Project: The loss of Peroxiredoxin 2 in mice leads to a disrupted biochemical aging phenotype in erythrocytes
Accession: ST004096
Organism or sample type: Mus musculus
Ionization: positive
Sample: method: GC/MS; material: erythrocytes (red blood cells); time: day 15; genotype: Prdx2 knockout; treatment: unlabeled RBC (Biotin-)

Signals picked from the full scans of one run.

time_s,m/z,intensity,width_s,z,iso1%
968,206.4,5.3e5,1,-,-
974,206.5,6.7e5,2,-,-
977,280.6,3.5e5,1,-,-
983,280.6,3.1e5,2,-,-
984,311.3,1.4e6,1,1,26
984,310.7,3.7e5,1,-,-
991,206.4,4.5e5,5,-,-
1000,72.6,6.1e5,1,-,-
1005,72.5,3.5e5,2,-,-
1012,206.5,3.2e5,2,-,-
1017,72.3,3.2e5,2,-,-
1023,206.3,4.5e5,5,-,-
1030,206.6,1.2e6,1,-,-
1043,206.4,3.7e5,3,-,-
1045,311.3,5.4e5,2,1,28
1052,72.3,3.3e5,2,-,-
1053,206.2,4.3e5,3,-,-
1061,206.0,3.3e5,9,-,-
1067,206.2,4.0e5,3,-,-
1070,340.8,3.7e5,1,-,-
